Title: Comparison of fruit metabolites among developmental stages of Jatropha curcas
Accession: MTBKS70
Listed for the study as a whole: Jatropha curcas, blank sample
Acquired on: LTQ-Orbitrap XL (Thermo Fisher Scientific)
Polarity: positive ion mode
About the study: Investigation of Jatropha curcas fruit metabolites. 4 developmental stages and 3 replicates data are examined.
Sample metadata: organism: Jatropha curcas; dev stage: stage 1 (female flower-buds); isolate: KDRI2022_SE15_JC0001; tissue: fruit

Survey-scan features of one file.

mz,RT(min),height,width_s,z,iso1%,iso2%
1250.148,51.83,1.8e5,237,-,-,-
654.576,51.83,7.7e4,151,-,-,-
280.264,51.92,1.2e5,13,1,14,-
235.175,51.92,7.7e4,16,-,-,-
592.548,51.92,6.9e4,13,1,31,-
596.580,52.10,5.5e5,34,1,39,7
284.295,52.13,4.5e5,34,1,20,2
441.373,52.25,6.1e4,14,1,36,-
336.326,52.34,1.4e5,18,1,21,-
382.029,52.34,1.1e5,981,1,17,-
235.185,52.34,1.0e5,75,-,-,-
235.175,52.66,7.3e4,25,-,-,-
1125.685,52.69,3.0e5,1086,-,-,-
308.000,52.69,1.7e5,918,-,-,-
235.175,52.89,8.2e4,56,-,-,-
235.184,53.04,1.0e5,67,1,20,-
336.326,53.11,1.1e5,30,-,-,-
352.321,53.48,7.1e4,22,-,-,-
235.175,53.52,8.1e4,62,-,-,-
381.035,53.58,1.8e5,1167,-,-,-
309.997,53.58,1.5e5,914,-,-,-
170.097,53.82,8.5e4,243,-,-,-
235.185,53.89,8.1e4,24,-,-,-
379.038,54.35,5.6e5,1183,-,-,-
235.176,54.35,9.0e4,13,-,-,-
378.042,54.35,7.5e4,250,1,13,-
235.185,54.38,1.0e5,53,-,-,-
419.316,54.42,2.5e5,86,1,30,-
237.187,54.57,9.7e4,424,-,-,-
235.175,54.57,8.4e4,32,-,-,-
850.252,54.57,6.7e4,229,1,62,41
431.352,54.73,1.8e5,38,-,-,-
663.454,54.92,1.4e5,39,1,37,-
365.269,55.08,6.5e4,19,1,28,-
1121.831,55.08,6.2e4,15,1,79,33
423.362,55.14,4.5e5,18,1,31,5
235.185,55.17,1.3e5,55,1,17,-
235.175,55.17,1.0e5,56,-,-,-
102.091,55.20,2.1e5,26,-,-,-
235.175,55.20,8.3e4,34,-,-,-
1051.654,55.26,8.3e4,12,1,75,27
235.186,55.35,8.6e4,77,-,-,-
776.233,55.61,3.3e5,22,1,62,36
741.196,55.61,7.9e4,19,1,55,34
377.041,55.93,5.7e5,1189,-,-,-
429.373,55.93,2.3e5,30,1,33,4
256.264,56.24,2.7e5,24,1,15,-
235.174,56.30,7.0e4,18,-,-,-
235.175,56.33,6.4e4,43,-,-,-
593.276,56.61,1.7e5,17,1,35,6
236.178,56.83,7.0e4,304,-,-,-
271.188,56.86,6.3e4,238,-,-,-
643.253,56.89,1.2e5,8,-,-,-
821.406,56.89,8.9e4,11,-,-,-
146.980,56.93,5.3e5,10,-,-,-
